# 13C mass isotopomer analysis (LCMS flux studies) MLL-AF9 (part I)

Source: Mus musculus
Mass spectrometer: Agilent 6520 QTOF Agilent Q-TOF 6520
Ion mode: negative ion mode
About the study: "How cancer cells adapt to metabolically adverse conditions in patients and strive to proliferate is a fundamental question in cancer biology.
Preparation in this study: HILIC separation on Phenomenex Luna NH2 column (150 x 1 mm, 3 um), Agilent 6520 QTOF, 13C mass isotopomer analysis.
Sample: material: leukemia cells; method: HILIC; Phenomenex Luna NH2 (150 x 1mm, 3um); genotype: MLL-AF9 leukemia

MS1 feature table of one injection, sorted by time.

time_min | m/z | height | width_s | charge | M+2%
0.13 | 261.058 | 1.7e3 | 5 | - | -
0.18 | 286.909 | 1.8e3 | 7 | - | -
0.22 | 517.151 | 1.6e3 | 9 | - | -
0.30 | 331.095 | 1.5e3 | 7 | - | -
0.35 | 325.181 | 1.1e3 | 11 | - | -
0.38 | 658.563 | 2.1e3 | 25 | - | -
0.38 | 466.150 | 1.8e3 | 30 | - | -
0.38 | 331.100 | 1.6e3 | 10 | - | -
0.40 | 388.134 | 1.3e3 | 16 | - | -
0.42 | 389.304 | 1.4e3 | 7 | - | -
0.43 | 465.154 | 4.3e3 | 18 | - | -
0.45 | 329.094 | 1.9e3 | 12 | - | -
0.45 | 766.536 | 1.8e3 | 47 | - | -
0.45 | 347.088 | 1.3e3 | 29 | - | -
0.48 | 672.610 | 1.3e3 | 61 | - | -
0.53 | 214.913 | 1.2e3 | 17 | - | -
0.58 | 372.134 | 1.2e3 | 35 | - | -
0.63 | 331.100 | 1.9e3 | 42 | - | -
0.63 | 809.589 | 1.8e3 | 5 | - | -
0.67 | 407.152 | 1.3e3 | 7 | - | -
0.68 | 465.147 | 4.4e3 | 8 | - | -
0.68 | 580.078 | 1.4e3 | 62 | - | -
0.70 | 388.129 | 1.4e3 | 19 | - | -
0.70 | 445.229 | 1.2e3 | 26 | - | -
0.75 | 809.578 | 1.7e3 | 39 | 1 | -
0.75 | 667.296 | 1.7e3 | 45 | 1 | -
0.77 | 635.506 | 1.2e3 | 14 | - | -
0.80 | 233.925 | 1.2e3 | 21 | - | -
0.83 | 676.502 | 1.8e3 | 10 | - | -
0.85 | 370.241 | 1.2e3 | 30 | - | -
0.87 | 235.180 | 1.6e3 | 76 | - | -
0.88 | 331.098 | 1.9e3 | 12 | - | -
0.88 | 447.019 | 1.3e3 | 30 | - | -
0.88 | 851.663 | 1.2e3 | 9 | - | -
0.90 | 466.148 | 1.8e3 | 6 | - | -
0.90 | 347.089 | 1.3e3 | 20 | - | -
0.92 | 679.538 | 1.5e3 | 9 | - | -
0.98 | 517.148 | 1.5e3 | 56 | 1 | -
1.00 | 466.155 | 2.0e3 | 29 | - | -
1.00 | 445.226 | 1.2e3 | 41 | - | -
1.02 | 817.609 | 1.2e3 | 59 | - | -
1.05 | 809.586 | 1.6e3 | 15 | 1 | -
1.07 | 676.507 | 2.1e3 | 39 | - | -
1.07 | 851.655 | 1.4e3 | 85 | - | -
1.08 | 313.908 | 1.2e3 | 17 | - | -
1.10 | 601.520 | 1.3e3 | 28 | - | -
1.15 | 604.484 | 1.7e3 | 14 | - | -
1.15 | 423.090 | 1.4e3 | 70 | - | -
1.17 | 791.596 | 3.2e3 | 73 | - | -
1.18 | 688.621 | 1.4e3 | 8 | - | -
1.22 | 119.035 | 3.4e3 | 41 | - | -
1.22 | 331.919 | 1.3e3 | 61 | - | -
1.22 | 347.092 | 1.3e3 | 8 | - | -
1.22 | 851.663 | 1.2e3 | 8 | - | -
1.23 | 515.281 | 1.7e3 | 8 | - | -
1.27 | 311.166 | 1.4e3 | 35 | - | -
1.28 | 793.584 | 1.8e3 | 65 | - | -
1.32 | 871.679 | 1.1e3 | 54 | - | -
1.33 | 696.176 | 1.6e3 | 41 | - | -
1.33 | 407.154 | 1.3e3 | 52 | - | -
1.35 | 465.152 | 4.4e3 | 37 | - | -
1.35 | 658.564 | 3.0e3 | 32 | - | -
1.35 | 663.531 | 2.0e3 | 77 | - | -
1.37 | 656.574 | 1.9e3 | 36 | - | -
1.37 | 447.016 | 1.5e3 | 33 | - | -
1.37 | 831.284 | 1.4e3 | 55 | 1 | -
1.38 | 670.618 | 3.3e3 | 82 | - | -
1.40 | 858.624 | 1.1e3 | 57 | - | -
1.42 | 629.492 | 3.0e3 | 56 | - | -
1.42 | 605.474 | 2.1e3 | 68 | 1 | -
1.42 | 822.613 | 2.0e3 | 19 | - | -
1.42 | 672.613 | 1.7e3 | 30 | - | -
1.42 | 678.546 | 1.5e3 | 87 | - | -
1.43 | 679.532 | 2.1e3 | 80 | - | -
1.43 | 654.549 | 1.5e3 | 60 | - | -
1.43 | 769.557 | 1.3e3 | 51 | - | -
1.45 | 517.147 | 1.6e3 | 21 | - | -
1.45 | 713.187 | 1.5e3 | 74 | 1 | -
1.45 | 635.501 | 1.3e3 | 43 | - | -
1.47 | 465.150 | 4.4e3 | 9 | - | -
1.47 | 271.099 | 2.9e3 | 57 | - | -
1.47 | 326.037 | 1.8e3 | 13 | - | -
1.47 | 389.305 | 1.6e3 | 42 | - | -
1.47 | 674.508 | 1.3e3 | 5 | - | -
1.48 | 671.267 | 2.4e3 | 4 | - | -
1.48 | 604.480 | 2.3e3 | 65 | - | -
1.48 | 652.542 | 2.0e3 | 31 | 1 | -
1.48 | 630.499 | 1.5e3 | 34 | - | -
1.48 | 655.548 | 1.4e3 | 7 | - | -
1.50 | 671.620 | 2.0e3 | 78 | - | -
1.50 | 599.528 | 1.7e3 | 12 | - | -
1.50 | 669.603 | 1.4e3 | 33 | - | -
1.50 | 809.575 | 1.2e3 | 6 | - | -
1.52 | 431.297 | 1.9e3 | 5 | - | -
1.52 | 595.144 | 1.3e3 | 4 | - | -
1.53 | 486.251 | 1.9e3 | 4 | - | -
1.53 | 446.205 | 1.7e3 | 6 | - | -
1.55 | 391.122 | 1.4e3 | 5 | - | -
1.57 | 347.090 | 4.2e3 | 9 | 1 | -
1.57 | 330.082 | 3.5e3 | 10 | - | -
